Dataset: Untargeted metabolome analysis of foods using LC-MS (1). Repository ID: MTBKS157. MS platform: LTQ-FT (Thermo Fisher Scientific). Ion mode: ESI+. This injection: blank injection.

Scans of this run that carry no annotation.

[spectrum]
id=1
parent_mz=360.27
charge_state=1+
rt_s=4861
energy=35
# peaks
    m/z 152.96 y 0.19
    m/z 164.97 y 0.13
    m/z 193.26 y 0.13
    m/z 240.39 y 0.10
    m/z 251.88 y 0.20
    m/z 256.50 y 0.10
    m/z 293.16 y 0.14
    m/z 311.05 y 0.38
    m/z 342.18 y 1.00
    m/z 343.02 y 0.18

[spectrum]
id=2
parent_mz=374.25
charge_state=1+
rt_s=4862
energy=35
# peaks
    m/z 140.96 y 0.07
    m/z 150.98 y 0.12
    m/z 179.14 y 0.10
    m/z 231.32 y 0.12
    m/z 242.44 y 0.15
    m/z 261.72 y 0.08
    m/z 327.39 y 0.16
    m/z 341.19 y 1.00
    m/z 358.09 y 0.32
    m/z 359.24 y 0.90

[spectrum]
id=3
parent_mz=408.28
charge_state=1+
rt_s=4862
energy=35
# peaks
    m/z 148.99 y 0.42
    m/z 211.08 y 0.36
    m/z 223.06 y 0.21
    m/z 240.20 y 0.19
    m/z 265.34 y 0.44
    m/z 267.23 y 0.93
    m/z 358.48 y 0.26
    m/z 367.31 y 0.39
    m/z 390.44 y 1.00

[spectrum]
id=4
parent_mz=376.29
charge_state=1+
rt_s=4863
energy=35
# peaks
    m/z 115.22 y 0.14
    m/z 248.12 y 0.11
    m/z 265.17 y 0.08
    m/z 277.23 y 0.09
    m/z 316.30 y 0.08
    m/z 335.85 y 0.16
    m/z 341.45 y 0.95
    m/z 345.03 y 0.08
    m/z 359.02 y 1.00
    m/z 366.91 y 0.11

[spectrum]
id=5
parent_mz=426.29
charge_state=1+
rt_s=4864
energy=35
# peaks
    m/z 136.79 y 0.64
    m/z 185.02 y 0.31
    m/z 226.28 y 0.39
    m/z 233.21 y 0.67
    m/z 298.01 y 0.32
    m/z 359.27 y 0.88
    m/z 368.29 y 0.50
    m/z 382.31 y 0.44
    m/z 385.88 y 0.94
    m/z 408.31 y 1.00

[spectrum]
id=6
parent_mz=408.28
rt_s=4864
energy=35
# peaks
    m/z 193.08 y 0.17
    m/z 231.47 y 0.40
    m/z 323.28 y 0.66
    m/z 341.17 y 0.56
    m/z 347.67 y 0.42
    m/z 352.27 y 0.28
    m/z 363.33 y 0.42
    m/z 373.16 y 0.42
    m/z 390.52 y 1.00
    m/z 391.32 y 0.35

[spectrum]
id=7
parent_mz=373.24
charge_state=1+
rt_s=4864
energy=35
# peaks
    m/z 201.00 y 0.17
    m/z 211.01 y 0.09
    m/z 246.44 y 0.11
    m/z 247.05 y 0.16
    m/z 279.26 y 0.13
    m/z 296.67 y 0.11
    m/z 316.94 y 0.13
    m/z 339.25 y 0.07
    m/z 355.36 y 1.00
    m/z 356.40 y 0.09

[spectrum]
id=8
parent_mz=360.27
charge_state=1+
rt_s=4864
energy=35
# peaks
    m/z 191.30 y 0.17
    m/z 195.00 y 0.28
    m/z 197.24 y 0.15
    m/z 265.30 y 0.43
    m/z 287.84 y 0.23
    m/z 297.02 y 0.27
    m/z 311.14 y 0.20
    m/z 325.12 y 0.21
    m/z 341.86 y 1.00
    m/z 343.00 y 0.40

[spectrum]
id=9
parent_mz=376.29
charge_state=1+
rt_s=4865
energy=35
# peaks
    m/z 103.49 y 0.09
    m/z 143.12 y 0.06
    m/z 151.30 y 0.07
    m/z 201.35 y 0.06
    m/z 249.30 y 0.13
    m/z 282.07 y 0.09
    m/z 311.01 y 0.10
    m/z 341.21 y 1.00
    m/z 358.04 y 0.34
    m/z 359.10 y 0.87

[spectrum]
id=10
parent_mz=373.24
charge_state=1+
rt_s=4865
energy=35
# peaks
    m/z 131.19 y 0.26
    m/z 201.00 y 0.19
    m/z 264.69 y 0.21
    m/z 279.36 y 0.21
    m/z 281.11 y 0.31
    m/z 283.54 y 0.35
    m/z 331.84 y 0.21
    m/z 338.39 y 0.34
    m/z 355.20 y 1.00
    m/z 364.62 y 0.29

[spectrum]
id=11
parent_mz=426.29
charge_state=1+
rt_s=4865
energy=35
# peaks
    m/z 208.82 y 0.10
    m/z 211.95 y 0.04
    m/z 339.42 y 0.04
    m/z 380.99 y 0.05
    m/z 408.30 y 1.00
    m/z 409.04 y 0.19

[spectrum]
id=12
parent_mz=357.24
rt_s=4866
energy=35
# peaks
    m/z 225.17 y 0.05
    m/z 308.28 y 0.08
    m/z 339.32 y 1.00

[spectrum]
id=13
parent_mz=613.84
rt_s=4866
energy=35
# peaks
    m/z 309.16 y 0.20
    m/z 367.53 y 0.16
    m/z 483.26 y 0.42
    m/z 556.38 y 0.50
    m/z 568.46 y 0.30
    m/z 577.51 y 0.32
    m/z 586.18 y 1.00
    m/z 594.97 y 0.35
    m/z 596.19 y 0.47

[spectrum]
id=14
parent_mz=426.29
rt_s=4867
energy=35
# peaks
    m/z 152.81 y 0.06
    m/z 171.06 y 0.08
    m/z 369.38 y 0.06
    m/z 372.65 y 0.07
    m/z 377.48 y 0.07
    m/z 380.39 y 0.10
    m/z 385.20 y 0.07
    m/z 407.04 y 0.11
    m/z 408.28 y 1.00
    m/z 409.44 y 0.10

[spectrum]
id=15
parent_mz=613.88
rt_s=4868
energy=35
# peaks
    m/z 198.64 y 0.50
    m/z 423.83 y 1.00
    m/z 424.86 y 0.32
    m/z 596.22 y 0.72
    m/z 597.35 y 0.65

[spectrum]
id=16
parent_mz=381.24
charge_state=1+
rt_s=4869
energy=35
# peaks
    m/z 269.02 y 0.05
    m/z 279.10 y 0.11
    m/z 321.44 y 0.06
    m/z 329.88 y 0.09
    m/z 335.52 y 0.07
    m/z 339.87 y 0.06
    m/z 363.30 y 1.00

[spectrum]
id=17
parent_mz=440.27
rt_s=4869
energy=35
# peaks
    m/z 279.25 y 0.34
    m/z 295.14 y 0.96
    m/z 353.50 y 0.80
    m/z 377.31 y 0.37
    m/z 386.66 y 0.79
    m/z 398.29 y 0.41
    m/z 404.63 y 0.96
    m/z 422.07 y 0.51
    m/z 423.18 y 1.00
    m/z 431.15 y 0.46

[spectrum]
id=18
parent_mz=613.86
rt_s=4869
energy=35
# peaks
    m/z 237.05 y 0.20
    m/z 351.58 y 0.18
    m/z 409.11 y 0.19
    m/z 483.28 y 0.27
    m/z 526.79 y 0.14
    m/z 550.46 y 0.15
    m/z 571.72 y 0.29
    m/z 595.26 y 0.29
    m/z 596.34 y 1.00
    m/z 605.05 y 0.22

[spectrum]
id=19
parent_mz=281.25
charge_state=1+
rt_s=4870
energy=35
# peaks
    m/z 109.17 y 0.08
    m/z 124.87 y 0.09
    m/z 128.52 y 0.10
    m/z 149.02 y 0.12
    m/z 177.06 y 0.14
    m/z 195.09 y 0.13
    m/z 225.32 y 0.09
    m/z 237.23 y 0.13
    m/z 247.37 y 0.38
    m/z 265.18 y 1.00

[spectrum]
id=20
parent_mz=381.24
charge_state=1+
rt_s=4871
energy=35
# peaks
    m/z 323.02 y 0.05
    m/z 335.44 y 0.05
    m/z 363.31 y 1.00

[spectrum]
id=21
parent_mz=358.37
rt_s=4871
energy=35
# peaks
    m/z 309.02 y 0.09
    m/z 313.42 y 0.04
    m/z 323.51 y 0.06
    m/z 340.42 y 1.00
    m/z 341.51 y 0.18

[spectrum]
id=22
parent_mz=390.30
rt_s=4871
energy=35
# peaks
    m/z 341.38 y 1.00
    m/z 355.15 y 0.12
    m/z 359.14 y 0.17
    m/z 372.75 y 0.09

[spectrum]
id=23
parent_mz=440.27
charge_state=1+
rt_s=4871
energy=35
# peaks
    m/z 274.13 y 0.26
    m/z 353.40 y 0.23
    m/z 363.26 y 0.33
    m/z 365.91 y 0.38
    m/z 391.10 y 0.42
    m/z 393.14 y 0.21
    m/z 399.38 y 0.20
    m/z 404.38 y 0.30
    m/z 410.38 y 0.19
    m/z 422.14 y 1.00

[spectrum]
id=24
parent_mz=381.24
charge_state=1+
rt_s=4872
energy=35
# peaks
    m/z 279.26 y 0.05
    m/z 321.34 y 0.08
    m/z 357.38 y 0.05
    m/z 363.28 y 1.00
    m/z 364.30 y 0.07

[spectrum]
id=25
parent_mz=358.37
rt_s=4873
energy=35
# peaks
    m/z 308.89 y 0.06
    m/z 314.40 y 0.04
    m/z 340.42 y 1.00
    m/z 341.38 y 0.13

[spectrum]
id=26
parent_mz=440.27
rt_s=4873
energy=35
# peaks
    m/z 131.14 y 0.47
    m/z 219.72 y 0.30
    m/z 320.93 y 0.23
    m/z 363.24 y 0.22
    m/z 387.03 y 0.35
    m/z 396.37 y 0.24
    m/z 406.42 y 0.53
    m/z 409.20 y 0.65
    m/z 422.37 y 1.00
    m/z 423.16 y 0.28

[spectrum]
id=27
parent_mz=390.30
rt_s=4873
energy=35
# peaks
    m/z 328.70 y 0.05
    m/z 341.23 y 1.00
    m/z 355.22 y 0.14
    m/z 372.66 y 0.05

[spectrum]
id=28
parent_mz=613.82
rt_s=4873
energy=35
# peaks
    m/z 315.60 y 0.24
    m/z 369.23 y 0.43
    m/z 494.13 y 0.22
    m/z 495.13 y 1.00
    m/z 550.77 y 0.86
    m/z 555.40 y 0.45
    m/z 595.05 y 0.18
    m/z 595.86 y 0.24

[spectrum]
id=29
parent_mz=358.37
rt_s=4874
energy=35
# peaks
    m/z 283.17 y 0.05
    m/z 309.18 y 0.09
    m/z 314.53 y 0.15
    m/z 340.45 y 1.00
    m/z 341.39 y 0.14

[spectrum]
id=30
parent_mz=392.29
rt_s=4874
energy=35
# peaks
    m/z 148.90 y 1.00
    m/z 260.58 y 0.15
    m/z 278.97 y 0.38
    m/z 279.81 y 0.21
    m/z 295.45 y 0.26
    m/z 305.09 y 0.35
    m/z 333.38 y 0.21
    m/z 342.65 y 0.17
    m/z 343.29 y 0.70
    m/z 374.19 y 0.21

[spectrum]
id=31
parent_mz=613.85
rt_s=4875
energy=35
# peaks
    m/z 278.35 y 0.23
    m/z 357.95 y 0.25
    m/z 381.45 y 0.55
    m/z 441.41 y 0.42
    m/z 455.57 y 0.36
    m/z 464.44 y 0.39
    m/z 554.62 y 0.53
    m/z 576.90 y 0.26
    m/z 596.55 y 1.00
    m/z 597.39 y 0.46

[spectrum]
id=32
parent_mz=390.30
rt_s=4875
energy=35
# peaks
    m/z 341.28 y 1.00
    m/z 355.25 y 0.09
    m/z 359.09 y 0.10
    m/z 372.16 y 0.06

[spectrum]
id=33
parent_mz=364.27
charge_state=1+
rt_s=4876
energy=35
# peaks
    m/z 161.49 y 0.13
    m/z 183.01 y 0.15
    m/z 219.15 y 0.15
    m/z 225.02 y 0.13
    m/z 237.26 y 0.20
    m/z 276.92 y 0.11
    m/z 294.44 y 0.15
    m/z 328.63 y 0.19
    m/z 346.20 y 1.00
    m/z 346.92 y 0.18

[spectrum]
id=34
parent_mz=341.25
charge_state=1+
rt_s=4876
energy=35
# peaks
    m/z 269.19 y 0.06
    m/z 294.14 y 0.11
    m/z 307.20 y 0.06
    m/z 325.33 y 1.00

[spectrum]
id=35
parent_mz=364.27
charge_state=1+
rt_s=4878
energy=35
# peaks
    m/z 109.12 y 0.18
    m/z 122.91 y 0.16
    m/z 135.20 y 0.15
    m/z 150.96 y 0.23
    m/z 168.96 y 0.72
    m/z 239.00 y 0.17
    m/z 266.15 y 0.75
    m/z 328.26 y 0.40
    m/z 329.14 y 0.16
    m/z 345.97 y 1.00

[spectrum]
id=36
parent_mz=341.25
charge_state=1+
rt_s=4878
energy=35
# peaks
    m/z 249.23 y 0.04
    m/z 307.34 y 0.05
    m/z 325.28 y 1.00

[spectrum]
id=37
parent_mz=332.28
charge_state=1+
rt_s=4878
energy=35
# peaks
    m/z 155.31 y 0.14
    m/z 169.19 y 0.26
    m/z 176.90 y 0.43
    m/z 209.35 y 1.00
    m/z 226.89 y 0.29
    m/z 249.21 y 0.23
    m/z 263.78 y 0.51
    m/z 297.16 y 0.67
    m/z 301.00 y 0.33
    m/z 314.93 y 0.78

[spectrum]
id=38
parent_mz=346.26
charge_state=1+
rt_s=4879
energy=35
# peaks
    m/z 211.07 y 0.19
    m/z 235.21 y 0.18
    m/z 241.58 y 0.20
    m/z 251.39 y 0.41
    m/z 275.22 y 0.56
    m/z 299.67 y 0.18
    m/z 310.61 y 0.51
    m/z 317.86 y 0.16
    m/z 328.69 y 1.00
    m/z 329.42 y 0.23

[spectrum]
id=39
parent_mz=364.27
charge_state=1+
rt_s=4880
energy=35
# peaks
    m/z 109.14 y 0.26
    m/z 112.86 y 0.28
    m/z 118.85 y 0.45
    m/z 125.11 y 0.34
    m/z 128.87 y 0.24
    m/z 165.15 y 0.36
    m/z 170.51 y 0.25
    m/z 323.15 y 0.74
    m/z 334.27 y 0.24
    m/z 346.09 y 1.00

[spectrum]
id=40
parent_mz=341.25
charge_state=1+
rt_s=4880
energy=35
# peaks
    m/z 307.34 y 0.07
    m/z 325.21 y 1.00

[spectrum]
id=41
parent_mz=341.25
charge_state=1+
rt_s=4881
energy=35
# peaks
    m/z 247.24 y 0.05
    m/z 323.33 y 1.00

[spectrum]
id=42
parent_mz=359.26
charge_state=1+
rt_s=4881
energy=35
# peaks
    m/z 251.24 y 0.13
    m/z 265.26 y 0.06
    m/z 314.42 y 0.05
    m/z 323.42 y 0.07
    m/z 340.42 y 0.84
    m/z 341.31 y 1.00
    m/z 342.41 y 0.06

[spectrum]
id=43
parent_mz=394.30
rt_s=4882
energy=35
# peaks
    m/z 136.96 y 0.10
    m/z 220.06 y 0.12
    m/z 248.08 y 0.14
    m/z 253.32 y 0.10
    m/z 271.22 y 0.13
    m/z 272.25 y 0.27
    m/z 341.34 y 0.46
    m/z 375.83 y 0.12
    m/z 376.78 y 1.00
    m/z 377.52 y 0.35

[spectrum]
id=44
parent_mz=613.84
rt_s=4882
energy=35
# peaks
    m/z 400.97 y 0.26
    m/z 479.16 y 0.37
    m/z 491.08 y 0.66
    m/z 511.39 y 0.32
    m/z 551.47 y 0.32
    m/z 564.21 y 0.33
    m/z 566.72 y 0.30
    m/z 569.30 y 0.25
    m/z 595.93 y 1.00
    m/z 596.61 y 0.96

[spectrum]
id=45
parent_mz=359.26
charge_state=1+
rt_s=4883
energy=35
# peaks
    m/z 180.95 y 0.07
    m/z 251.15 y 0.12
    m/z 265.34 y 0.04
    m/z 314.46 y 0.08
    m/z 323.30 y 0.10
    m/z 340.54 y 1.00
    m/z 341.38 y 0.79
    m/z 342.11 y 0.06
    m/z 350.39 y 0.06

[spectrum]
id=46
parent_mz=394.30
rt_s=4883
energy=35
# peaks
    m/z 175.01 y 0.39
    m/z 181.11 y 0.73
    m/z 215.18 y 0.37
    m/z 217.31 y 0.49
    m/z 337.06 y 0.48
    m/z 341.21 y 0.99
    m/z 348.24 y 0.41
    m/z 358.68 y 0.34
    m/z 376.73 y 0.98
    m/z 377.35 y 1.00

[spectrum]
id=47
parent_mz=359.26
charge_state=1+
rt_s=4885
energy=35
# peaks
    m/z 251.21 y 0.23
    m/z 265.35 y 0.06
    m/z 323.27 y 0.07
    m/z 340.43 y 0.72
    m/z 341.19 y 1.00

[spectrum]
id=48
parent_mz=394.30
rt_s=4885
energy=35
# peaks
    m/z 290.22 y 0.18
    m/z 341.22 y 0.18
    m/z 348.34 y 0.17
    m/z 350.30 y 0.48
    m/z 362.98 y 0.08
    m/z 376.48 y 1.00

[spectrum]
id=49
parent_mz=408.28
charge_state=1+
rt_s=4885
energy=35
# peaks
    m/z 175.15 y 0.38
    m/z 220.07 y 0.23
    m/z 220.90 y 0.34
    m/z 323.05 y 0.19
    m/z 340.96 y 0.19
    m/z 348.26 y 0.20
    m/z 349.29 y 0.23
    m/z 373.21 y 0.79
    m/z 390.23 y 0.63
    m/z 391.06 y 1.00

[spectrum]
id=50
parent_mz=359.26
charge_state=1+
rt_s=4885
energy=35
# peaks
    m/z 179.07 y 0.28
    m/z 211.28 y 0.34
    m/z 251.36 y 0.28
    m/z 252.14 y 0.46
    m/z 293.43 y 0.37
    m/z 311.03 y 0.72
    m/z 324.70 y 0.49
    m/z 341.73 y 0.73
    m/z 342.47 y 1.00
    m/z 343.22 y 0.38

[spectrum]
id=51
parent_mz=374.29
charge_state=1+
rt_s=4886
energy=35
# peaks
    m/z 195.27 y 0.12
    m/z 244.94 y 0.17
    m/z 268.05 y 0.18
    m/z 277.14 y 0.16
    m/z 323.26 y 0.34
    m/z 327.24 y 0.10
    m/z 341.18 y 1.00
    m/z 358.28 y 0.61
    m/z 358.95 y 0.66
    m/z 362.31 y 0.15

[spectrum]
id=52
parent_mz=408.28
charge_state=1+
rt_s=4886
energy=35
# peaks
    m/z 201.00 y 0.35
    m/z 287.20 y 0.13
    m/z 337.20 y 0.20
    m/z 341.39 y 1.00
    m/z 349.57 y 0.27
    m/z 355.09 y 0.62
    m/z 367.46 y 0.19
    m/z 373.35 y 0.21
    m/z 385.27 y 0.13
    m/z 390.69 y 0.50

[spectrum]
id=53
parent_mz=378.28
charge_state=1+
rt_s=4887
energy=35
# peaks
    m/z 145.12 y 0.23
    m/z 160.96 y 0.28
    m/z 226.86 y 0.29
    m/z 246.94 y 0.27
    m/z 289.10 y 0.38
    m/z 333.64 y 0.46
    m/z 342.05 y 0.19
    m/z 343.15 y 0.49
    m/z 360.31 y 0.61
    m/z 361.13 y 1.00

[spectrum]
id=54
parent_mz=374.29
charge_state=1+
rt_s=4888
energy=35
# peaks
    m/z 285.09 y 0.10
    m/z 324.92 y 0.10
    m/z 327.07 y 0.24
    m/z 341.30 y 1.00
    m/z 342.15 y 0.09
    m/z 355.60 y 0.08
    m/z 356.37 y 0.09
    m/z 357.92 y 0.16
    m/z 359.06 y 0.99
    m/z 366.77 y 0.13

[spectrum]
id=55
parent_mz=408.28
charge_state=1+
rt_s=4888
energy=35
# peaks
    m/z 211.41 y 0.20
    m/z 265.51 y 0.42
    m/z 293.02 y 0.16
    m/z 323.23 y 0.25
    m/z 337.67 y 0.20
    m/z 341.43 y 1.00
    m/z 355.18 y 0.34
    m/z 367.15 y 0.40
    m/z 372.89 y 0.20
    m/z 390.72 y 0.34

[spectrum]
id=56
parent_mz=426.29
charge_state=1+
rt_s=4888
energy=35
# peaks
    m/z 168.57 y 0.08
    m/z 181.22 y 0.09
    m/z 217.14 y 0.13
    m/z 240.07 y 0.10
    m/z 296.31 y 0.15
    m/z 309.42 y 0.16
    m/z 337.95 y 0.09
    m/z 363.92 y 0.11
    m/z 408.24 y 1.00
    m/z 411.56 y 0.20

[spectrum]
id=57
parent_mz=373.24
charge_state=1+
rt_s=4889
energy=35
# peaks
    m/z 172.83 y 0.23
    m/z 187.07 y 0.11
    m/z 206.20 y 0.09
    m/z 265.32 y 0.21
    m/z 267.27 y 0.12
    m/z 270.02 y 0.18
    m/z 279.27 y 0.15
    m/z 281.12 y 0.45
    m/z 337.18 y 0.21
    m/z 355.21 y 1.00

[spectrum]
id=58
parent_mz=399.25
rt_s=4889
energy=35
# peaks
    m/z 241.34 y 0.10
    m/z 269.14 y 0.12
    m/z 271.23 y 0.13
    m/z 282.10 y 0.10
    m/z 297.11 y 0.13
    m/z 310.51 y 0.14
    m/z 311.40 y 0.55
    m/z 327.45 y 0.08
    m/z 335.55 y 0.12
    m/z 381.53 y 1.00

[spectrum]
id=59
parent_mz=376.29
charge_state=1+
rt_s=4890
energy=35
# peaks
    m/z 164.85 y 0.09
    m/z 253.15 y 0.15
    m/z 312.95 y 0.11
    m/z 318.55 y 0.07
    m/z 324.96 y 0.06
    m/z 327.33 y 0.18
    m/z 341.27 y 0.94
    m/z 343.83 y 0.10
    m/z 358.59 y 1.00
    m/z 359.28 y 0.15

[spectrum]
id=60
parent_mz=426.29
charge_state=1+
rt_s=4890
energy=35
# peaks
    m/z 146.82 y 0.16
    m/z 239.37 y 0.20
    m/z 245.45 y 0.35
    m/z 352.23 y 0.41
    m/z 357.49 y 0.22
    m/z 362.37 y 0.16
    m/z 385.19 y 0.20
    m/z 404.89 y 0.75
    m/z 408.06 y 1.00
    m/z 409.34 y 0.67
